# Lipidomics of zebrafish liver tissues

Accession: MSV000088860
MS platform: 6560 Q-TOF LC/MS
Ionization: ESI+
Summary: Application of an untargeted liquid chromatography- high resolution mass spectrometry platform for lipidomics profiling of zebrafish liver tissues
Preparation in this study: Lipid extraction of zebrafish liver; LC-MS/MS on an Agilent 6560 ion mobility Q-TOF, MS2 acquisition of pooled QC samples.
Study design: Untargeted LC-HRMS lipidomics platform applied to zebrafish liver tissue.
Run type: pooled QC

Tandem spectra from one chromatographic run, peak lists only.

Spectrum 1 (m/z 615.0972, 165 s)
615.0886;100%,317.1133;21%,281.1393;18%,415.2529;17%,125.0595;14%,89.0569;11%,498.8129;9%,201.2404;7%,492.8060;7%,399.2388;6%,200.2363;4%,532.7940;4%,571.4062;4%

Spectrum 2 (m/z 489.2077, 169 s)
489.2016;100%,453.2233;71%,185.1083;23%,218.0132;19%,73.0779;17%,123.0417;17%,100.1109;12%,164.9175;11%,223.0619;11%,269.1337;10%,454.2267;10%,273.1328;6%,184.0742;5%

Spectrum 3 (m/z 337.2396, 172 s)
320.0757;100%,240.1356;88%,133.0671;84%,82.9447;81%,131.0843;77%,163.1476;68%,210.2189;57%,179.0649;40%,97.1026;34%,180.0779;24%

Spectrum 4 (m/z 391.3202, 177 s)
373.3044;100%,261.1845;20%,64.9764;17%,374.3030;17%,113.1270;17%,115.0754;16%,127.1411;15%,184.1189;14%,226.1666;13%,342.2779;12%,391.3209;12%,341.2755;11%,210.1629;10%,69.0660;10%,207.1325;10%,79.0524;10%,185.1308;9%,229.1549;8%

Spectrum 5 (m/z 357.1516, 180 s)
357.1476;100%,147.1165;9%,85.0265;7%,255.1540;6%,243.2300;6%,325.2192;6%,293.0435;5%,341.0174;5%,137.0542;5%,119.0850;3%

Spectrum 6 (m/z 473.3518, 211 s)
248.1671;100%,473.3449;82%,249.1704;14%,332.3165;6%,91.0552;4%,333.3211;3%,156.0156;3%,248.1171;3%,258.2781;2%,454.9178;2%,378.2130;2%,93.0706;2%,455.3268;2%,255.1187;2%,281.0714;1%,72.0882;1%,277.1506;1%,439.3014;1%

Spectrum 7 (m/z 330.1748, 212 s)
248.1679;100%,104.9920;34%,312.3267;21%,99.0806;19%,249.1749;7%,203.1779;4%

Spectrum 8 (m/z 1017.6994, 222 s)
1017.6848;100%,531.3167;71%,496.3394;58%,522.3586;38%,184.0728;30%,531.4037;17%,530.4058;17%,105.1095;11%,497.3430;10%,523.3589;10%,529.4029;8%,104.1059;6%,185.0762;6%,625.4504;5%,544.3371;5%,504.3355;4%,532.3239;4%,551.3752;4%

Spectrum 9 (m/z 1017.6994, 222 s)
1017.6851;100%,531.3199;13%,522.3543;12%,104.1061;9%,531.4081;5%,71.0736;5%,496.3388;5%,530.3984;4%,509.3325;3%,529.3979;3%,532.3204;3%,545.3445;2%,89.0572;2%,530.3185;2%,536.3619;2%,518.3238;1%,818.4384;1%

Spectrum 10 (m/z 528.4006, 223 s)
104.1074;100%,184.0735;91%,528.3944;68%,511.3905;40%,510.3849;3%,258.1084;3%,86.0990;3%,346.3347;2%,89.0605;2%,117.0909;2%,60.0802;2%,125.0007;2%,371.2272;2%,329.1969;1%,79.0551;1%,137.0020;1%,363.1796;1%,452.3062;1%

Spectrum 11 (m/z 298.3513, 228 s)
298.3473;100%,69.0700;20%,70.0720;12%,88.0732;7%,109.0986;6%,155.0679;6%,154.0548;3%

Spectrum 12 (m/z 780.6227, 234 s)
727.5664;100%,728.5696;22%,709.5505;21%,780.6115;17%,745.5803;7%,184.0726;6%,710.5496;6%,95.0873;5%,381.3190;5%,255.2079;5%,251.1791;4%,253.1929;4%,327.2313;4%,329.2414;4%,693.2224;3%,597.4178;3%,508.3221;3%,672.4121;3%

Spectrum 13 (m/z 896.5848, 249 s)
546.3531;100%,465.2339;15%,487.2794;15%,547.3577;15%,104.1066;15%,896.5729;7%,568.3353;3%,466.2374;2%,193.1255;2%,488.2832;1%,146.9779;1%

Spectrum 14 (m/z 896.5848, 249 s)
896.5751;100%,546.3521;85%,104.1070;14%,547.3553;14%,465.2352;9%,487.2809;3%,569.3353;3%,568.3402;2%,637.4880;2%,547.8375;1%,547.0403;1%

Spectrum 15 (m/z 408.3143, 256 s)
81.0182;100%,250.1772;76%,94.0259;51%,178.1205;27%,164.1040;23%,108.0415;15%,266.1717;15%,136.0733;13%,150.0899;10%,206.1516;9%,248.1617;9%,249.1647;6%,192.1344;6%,95.0353;6%,122.0568;4%,251.1798;4%,207.1544;3%,278.2108;3%

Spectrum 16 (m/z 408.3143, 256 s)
250.1773;100%,81.0182;76%,221.1753;36%,266.1722;31%,94.0260;21%,206.1516;13%,406.2932;12%,178.1190;12%,150.0889;11%,192.1361;11%,362.3021;10%,136.0721;10%,164.1037;9%,220.1671;8%,251.1822;8%,222.1813;7%,248.1614;7%,267.1776;4%

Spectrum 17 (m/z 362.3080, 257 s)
115.0203;100%,71.0478;69%,270.3053;38%,269.3026;32%

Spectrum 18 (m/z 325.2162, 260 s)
325.2116;100%,84.0813;2%,193.0840;1%,88.0756;1%

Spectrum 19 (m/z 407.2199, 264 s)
325.2113;100%,81.0193;39%,150.0882;29%,85.0294;12%,178.1171;12%,250.1762;11%,266.1721;9%,326.2178;9%,250.7551;7%,67.0018;7%,104.9888;7%,94.0277;6%,107.0474;5%,278.2047;5%,192.1353;5%,206.1473;5%,267.1729;4%,203.1842;3%

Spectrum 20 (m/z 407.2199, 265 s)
325.2110;100%,250.1785;61%,81.0187;36%,104.9908;18%,221.1753;16%,164.1017;15%,294.2027;14%,150.0906;12%,67.0029;10%,279.1173;10%,407.2201;9%,179.1269;6%,94.0241;6%,249.2054;5%,220.1675;5%,151.0949;5%,81.0674;5%,195.1229;4%

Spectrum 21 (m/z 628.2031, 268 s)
355.0704;100%,223.0634;26%,371.1017;24%,281.0511;20%,356.0695;14%,266.9992;14%,341.0174;14%,73.0471;13%,429.0883;8%,207.0324;5%,149.0453;4%,445.1216;3%,267.9997;3%,282.0517;3%,297.0836;2%,372.1013;2%,224.0649;2%,342.0161;2%

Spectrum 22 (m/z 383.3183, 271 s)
383.3138;100%,119.0872;12%,280.1569;9%,221.0764;7%,161.0426;6%,111.0440;5%,99.0970;5%,95.0839;4%,324.3200;2%

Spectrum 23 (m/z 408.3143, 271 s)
81.0185;100%,250.1772;65%,94.0262;44%,178.1208;27%,206.1499;21%,192.1352;18%,137.0803;14%,108.0416;14%,164.1048;8%,95.0350;8%,362.3016;6%,123.0738;6%,67.0020;5%,109.0490;5%,150.0880;4%,153.0452;4%,89.0604;4%,151.0975;3%

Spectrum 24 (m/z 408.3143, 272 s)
81.0185;100%,250.1772;67%,221.1754;35%,266.1730;19%,94.0269;18%,192.1360;18%,362.3012;16%,136.0731;15%,178.1202;13%,248.1612;11%,251.1828;10%,206.1526;10%,108.0412;8%,164.1044;8%,220.1684;5%,206.1151;4%,150.0892;4%,137.0800;4%

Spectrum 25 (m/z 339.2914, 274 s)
339.2864;100%,154.1181;2%,207.1013;1%,91.0534;1%

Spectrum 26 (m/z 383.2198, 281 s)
301.2106;100%,104.9916;17%,193.1190;12%,176.1166;9%,366.3206;5%,97.0664;2%,209.0750;2%,287.1121;2%

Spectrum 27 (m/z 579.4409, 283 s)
301.2112;100%,302.2133;13%,374.1125;2%,167.1426;2%,223.1330;1%,275.2737;1%

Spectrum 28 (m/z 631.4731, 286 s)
631.4641;100%,327.2282;73%,328.2308;6%,595.4915;4%,123.0422;2%,87.0452;2%,373.0969;2%,301.2123;1%,327.1414;1%,298.3445;1%,145.1004;1%,531.4057;1%,325.1842;1%

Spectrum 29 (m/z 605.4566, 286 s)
327.2276;100%,301.2104;73%,328.2258;20%,524.3211;15%,133.0606;14%,398.1865;12%,95.0503;10%,181.1580;8%,89.0599;7%,111.0794;6%,199.1136;5%,302.2221;3%

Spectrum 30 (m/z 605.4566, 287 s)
605.4478;100%,327.2261;34%,298.3434;14%,301.2068;8%,286.3026;6%,220.9077;6%,588.4297;4%,521.3156;2%

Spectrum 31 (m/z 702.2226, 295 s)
355.0699;100%,429.0888;39%,341.0175;37%,371.1010;30%,281.0506;27%,223.0636;27%,356.0699;14%,445.1212;11%,73.0470;10%,266.9987;10%,297.0825;7%,147.0653;6%,430.0892;5%,149.0446;5%,372.1036;4%,298.0827;4%,282.0501;3%,342.0183;3%

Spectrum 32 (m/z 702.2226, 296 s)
371.1013;100%,429.0892;65%,445.1201;53%,355.0700;47%,223.0635;26%,297.0829;23%,281.0510;15%,372.1024;15%,446.1216;11%,430.0888;11%,341.0195;6%,702.2126;6%,149.0457;6%,356.0707;5%,221.0845;4%,519.1395;3%,298.0834;3%,224.0636;3%

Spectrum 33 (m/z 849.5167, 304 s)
385.2737;100%,386.2788;14%,849.5082;10%,311.2374;6%,312.2438;5%,184.0719;5%,269.2254;5%,143.0862;5%,293.2330;4%,199.1465;4%,83.0842;3%,301.1957;3%,93.0702;3%,521.2741;3%,155.0109;3%,149.1314;3%,81.0702;3%,237.1473;3%

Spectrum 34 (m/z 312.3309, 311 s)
312.3263;100%,117.1114;13%,102.0909;9%,98.0592;5%,252.2326;5%,93.0685;4%,151.0737;4%,181.0793;4%,105.0282;3%,128.1047;2%,72.0441;2%

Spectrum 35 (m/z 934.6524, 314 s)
527.3017;100%,693.3633;70%,731.4102;62%,675.3499;58%,749.4233;55%,415.1772;54%,934.6416;48%,637.2971;48%,581.2363;39%,619.2922;35%,471.2355;29%,676.3514;23%,563.2332;23%,583.3643;17%,528.3016;17%,620.2894;17%,267.1240;15%,638.2994;14%

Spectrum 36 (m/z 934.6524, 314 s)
749.4225;100%,731.4161;86%,637.2994;84%,693.3623;57%,750.4318;52%,675.3534;34%,805.4858;29%,527.2992;27%,471.2365;22%,744.7655;20%,415.1702;20%,581.2341;18%,843.5421;16%,787.4731;16%,877.5388;14%,678.4835;14%,139.0750;13%,221.1176;13%

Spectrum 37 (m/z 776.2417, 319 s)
355.0698;100%,371.1006;63%,429.0886;44%,281.0512;40%,341.0174;31%,223.0638;26%,445.1182;16%,356.0703;12%,297.0815;11%,503.1068;10%,430.0894;9%,73.0472;8%,372.1020;7%,266.9992;7%,147.0663;7%,415.0362;6%,282.0486;6%,207.0328;5%

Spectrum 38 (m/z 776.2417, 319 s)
371.1017;100%,445.1195;38%,355.0694;38%,281.0510;31%,429.0893;29%,503.1071;29%,223.0640;15%,297.0829;15%,776.2309;12%,372.0991;11%,341.0178;8%,504.1069;7%,519.1356;7%,149.0439;7%,446.1199;7%,356.0717;6%,741.1941;6%,389.1115;4%

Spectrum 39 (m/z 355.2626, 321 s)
355.2588;100%,89.0600;12%,71.0671;10%,99.0802;9%,109.0989;8%,150.0670;7%,217.0798;4%,303.3029;3%,103.0354;3%

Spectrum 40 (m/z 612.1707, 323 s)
281.0508;100%,355.0694;65%,223.0636;38%,282.0521;14%,297.0811;13%,356.0706;7%,207.0313;6%,73.0478;3%,208.0294;2%,224.0641;2%,266.9975;2%,489.0511;2%,298.0883;2%,415.0374;2%,284.0293;1%,283.0331;1%,579.1219;1%,221.0820;1%

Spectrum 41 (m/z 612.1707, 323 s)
281.0510;100%,355.0698;91%,297.0829;78%,223.0632;37%,356.0719;15%,282.0509;11%,298.0848;10%,371.1003;7%,505.0831;5%,123.1163;4%,299.0575;3%,489.0545;3%,73.0471;2%,135.0813;2%,267.0015;2%,265.0208;2%,207.0332;2%,372.0998;2%

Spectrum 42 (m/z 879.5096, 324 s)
879.4977;100%,184.0711;12%,283.0172;11%,619.4711;10%,763.4740;3%,81.0698;3%,416.3245;2%,567.2087;2%,862.5534;1%,861.1899;1%

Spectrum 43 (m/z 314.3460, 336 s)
314.3415;100%,90.0549;19%

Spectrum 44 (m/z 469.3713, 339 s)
153.1264;100%,452.3673;82%

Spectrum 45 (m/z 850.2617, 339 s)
355.0703;100%,371.1011;46%,429.0878;32%,281.0512;28%,445.1210;17%,341.0182;16%,223.0644;9%,503.1077;8%,356.0704;7%,221.0838;7%,791.4601;7%,297.0824;7%,266.9992;5%,184.0732;5%,372.1037;5%,667.4702;4%,430.0886;4%,282.0528;3%

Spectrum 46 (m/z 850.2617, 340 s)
371.1015;100%,355.0704;81%,445.1200;53%,429.0881;34%,281.0522;21%,503.1069;19%,297.0820;16%,223.0638;15%,815.2135;10%,519.1385;10%,356.0721;10%,372.1029;9%,577.1279;7%,149.0464;7%,341.0170;6%,446.1219;6%,266.9987;5%,791.4604;5%

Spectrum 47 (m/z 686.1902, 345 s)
355.0703;100%,281.0496;48%,223.0623;45%,356.0686;18%,371.0993;18%,429.0865;17%,207.0311;8%,297.0809;7%,266.9995;6%,179.9977;6%,430.0927;5%,269.2516;5%,73.0459;4%,282.0502;4%,224.0635;3%,69.0698;3%,341.0183;3%,489.0547;3%

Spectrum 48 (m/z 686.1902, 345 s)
355.0688;100%,371.1010;84%,223.0619;17%,297.0832;17%,686.1816;17%,281.0490;14%,429.0872;10%,356.0692;6%,225.0441;6%,298.0830;6%,372.1021;5%,282.0511;5%,73.0468;4%,669.5323;3%,580.1057;3%,224.0658;3%,221.0805;3%,95.0862;2%

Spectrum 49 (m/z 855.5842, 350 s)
184.0734;100%,855.5740;53%,185.0765;12%,86.0961;2%,124.9990;1%,60.0807;1%

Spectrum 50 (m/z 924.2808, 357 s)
355.0697;100%,371.1011;79%,429.0893;63%,445.1195;34%,281.0508;25%,223.0635;20%,341.0183;17%,430.0903;13%,356.0712;10%,221.0831;10%,503.1065;10%,297.0810;8%,266.9991;7%,372.1019;7%,295.1053;4%,86.0969;3%,415.0400;3%,842.5703;2%

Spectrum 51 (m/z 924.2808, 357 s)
429.0887;100%,371.1011;97%,355.0698;65%,445.1205;61%,924.2709;55%,889.2315;25%,281.0522;21%,430.0882;16%,297.0793;15%,372.1010;14%,356.0711;13%,446.1223;11%,519.1391;11%,503.1070;10%,223.0616;8%,890.2368;6%,221.0834;6%,149.0435;5%

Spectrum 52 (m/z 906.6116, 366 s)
906.5994;100%,184.0728;38%,73.0446;5%,643.4016;3%,629.5403;3%

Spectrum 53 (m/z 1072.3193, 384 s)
355.0699;100%,371.1007;66%,429.0899;55%,445.1213;37%,281.0523;23%,223.0626;16%,503.1066;14%,341.0188;13%,356.0717;11%,221.0845;9%,295.1007;8%,297.0806;7%,430.0903;7%,73.0471;6%,415.0391;5%,489.0498;4%,372.1010;4%,577.1218;4%

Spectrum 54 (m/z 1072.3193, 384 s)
371.0996;100%,1072.3055;98%,355.0707;97%,445.1213;68%,429.0902;52%,503.1088;33%,281.0502;30%,1037.2712;18%,341.0139;15%,297.0837;12%,372.1040;12%,519.1373;8%,1038.2712;8%,223.0640;7%,295.1056;7%,577.1282;5%,183.1017;5%,221.0804;4%

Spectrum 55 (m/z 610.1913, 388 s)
355.0703;100%,221.0841;29%,73.0480;13%,266.9979;13%,400.9828;12%,415.0352;12%,281.0515;11%,356.0728;11%,326.9633;5%,265.0186;4%,147.0669;4%,371.0981;3%,372.1073;2%,222.0867;2%,416.0494;2%,285.0070;2%

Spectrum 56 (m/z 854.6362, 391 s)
854.6253;100%,184.0736;20%

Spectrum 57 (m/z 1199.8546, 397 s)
537.3946;100%,685.4351;20%,538.4006;11%,686.4334;4%

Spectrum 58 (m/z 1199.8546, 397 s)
537.3948;100%,1199.8444;19%,685.4381;13%,538.3971;9%,1161.5532;3%,686.4314;3%

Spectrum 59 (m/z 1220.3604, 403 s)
355.0695;100%,371.1005;90%,429.0878;68%,445.1201;60%,281.0507;35%,503.1080;25%,221.0832;20%,341.0166;16%,356.0691;9%,446.1209;8%,297.0818;8%,504.1064;7%,519.1391;7%,372.1005;7%,430.0893;6%,1185.3022;5%,295.1032;4%,147.0648;4%

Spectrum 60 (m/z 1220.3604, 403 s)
355.0694;100%,371.1012;87%,429.0875;80%,503.1080;51%,445.1196;49%,1185.3025;33%,281.0510;24%,430.0869;16%,1186.3049;13%,504.1085;12%,372.1010;11%,446.1194;11%,223.0638;10%,147.0661;10%,356.0720;8%,341.0181;8%,221.0837;7%,266.9979;6%

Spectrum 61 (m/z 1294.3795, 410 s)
355.0698;100%,371.1014;98%,429.0891;85%,445.1201;59%,503.1070;42%,281.0505;38%,341.0165;17%,221.0844;12%,446.1230;9%,372.1057;9%,369.1203;9%,519.1404;9%,207.0318;7%,295.1037;7%,73.0460;6%,430.0903;6%,577.1231;6%,297.0831;6%

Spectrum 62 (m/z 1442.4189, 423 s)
355.0700;100%,429.0891;93%,371.1010;89%,445.1207;47%,503.1068;40%,281.0497;26%,221.0840;19%,341.0195;18%,369.1204;8%,519.1384;8%,430.0859;7%,372.1009;6%,223.0659;6%,577.1266;6%,504.1051;5%,147.0656;4%,356.0711;4%,266.9991;4%

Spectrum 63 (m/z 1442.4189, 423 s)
355.0699;100%,429.0894;75%,371.1012;64%,445.1208;56%,503.1071;39%,281.0516;36%,341.0180;16%,372.0996;13%,519.1413;10%,221.0844;10%,369.1198;9%,446.1209;8%,577.1292;8%,295.1013;8%,504.1109;6%,297.0812;6%,207.0335;4%,266.9974;4%

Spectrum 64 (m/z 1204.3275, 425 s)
371.1016;100%,355.0697;60%,445.1202;45%,429.0890;32%,281.0518;18%,341.0189;11%,372.1032;9%,503.1071;9%,446.1173;7%,356.0710;6%,266.9972;5%,519.1378;5%,430.0921;4%,147.0666;4%,223.0642;3%,221.0850;3%,520.1329;2%,593.1553;2%

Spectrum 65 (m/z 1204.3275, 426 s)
371.1007;100%,445.1201;54%,355.0689;31%,429.0895;20%,519.1411;9%,341.0201;9%,446.1180;8%,281.0494;7%,503.1061;6%,430.0839;6%,356.0703;5%,372.1039;4%,489.0562;4%,266.9963;3%,223.0610;3%,504.1068;3%,667.1765;2%,593.1549;2%

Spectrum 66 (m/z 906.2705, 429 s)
429.0886;100%,355.0692;77%,221.0835;33%,281.0505;33%,430.0883;20%,341.0184;20%,207.0311;14%,356.0691;13%,295.1028;13%,503.1100;8%,489.0554;6%,400.9862;6%,342.0202;6%,369.1216;5%,95.0845;5%,147.0653;5%,73.0475;4%,591.4954;4%

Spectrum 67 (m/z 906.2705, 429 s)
906.2586;100%,429.0884;42%,355.0679;24%,281.0503;14%,221.0838;11%,341.0188;7%,430.0890;6%,503.1027;4%,207.0314;4%,415.0393;3%,871.7385;3%,295.0999;2%,601.5106;2%,369.1182;2%,400.9879;2%,890.2345;2%,575.5111;2%,651.1484;2%

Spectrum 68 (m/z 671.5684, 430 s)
671.5604;100%,671.6102;19%

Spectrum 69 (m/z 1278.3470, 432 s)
371.1013;100%,355.0700;76%,445.1205;65%,429.0896;47%,281.0505;18%,341.0175;15%,446.1199;13%,503.1082;10%,519.1382;8%,223.0627;7%,372.1022;6%,73.0464;6%,297.0809;6%,221.0862;6%,430.0918;5%,356.0748;4%,267.0009;3%,147.0636;3%

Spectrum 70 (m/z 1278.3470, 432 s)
371.1010;100%,445.1197;64%,355.0702;50%,429.0880;31%,281.0498;19%,446.1210;17%,519.1368;14%,147.0648;12%,73.0461;11%,372.1001;11%,503.1088;8%,341.0166;5%,282.0573;5%,223.0622;4%,356.0713;3%,593.1526;3%,224.0592;3%,519.1811;3%

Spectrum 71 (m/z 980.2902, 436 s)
980.2783;100%,429.0886;21%,503.1077;14%,281.0506;12%,355.0692;11%,221.0847;5%,147.0646;3%,341.0207;3%,430.0873;3%,504.1098;2%,295.1019;2%,369.1161;2%,282.0534;2%,356.0694;1%,207.0332;1%,73.0467;1%,267.9995;1%,964.2467;1%

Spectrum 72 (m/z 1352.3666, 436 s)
371.1017;100%,445.1202;60%,355.0697;53%,429.0893;34%,281.0514;21%,519.1393;20%,341.0192;14%,503.1107;12%,356.0685;8%,446.1203;6%,430.0904;5%,372.1017;4%,297.0833;4%,520.1364;3%,221.0842;3%,267.0028;1%,563.0766;1%,504.1014;1%

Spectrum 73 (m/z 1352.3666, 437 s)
371.1010;100%,445.1212;65%,355.0702;40%,429.0903;24%,341.0182;11%,281.0501;10%,519.1379;9%,446.1214;6%,372.1026;6%,503.1068;6%,744.4650;4%,221.0831;4%,73.0480;3%,430.0865;3%,371.7000;3%,267.0012;2%,297.0797;2%,577.1285;2%

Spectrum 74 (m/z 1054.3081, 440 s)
355.0694;100%,221.0842;52%,281.0498;50%,429.0883;49%,503.1060;34%,1054.2957;25%,295.1033;16%,341.0170;12%,369.1221;11%,356.0706;10%,207.0330;8%,147.0666;8%,577.1253;6%,430.0884;5%,504.1067;5%,415.0351;5%,282.0509;4%,266.9985;3%
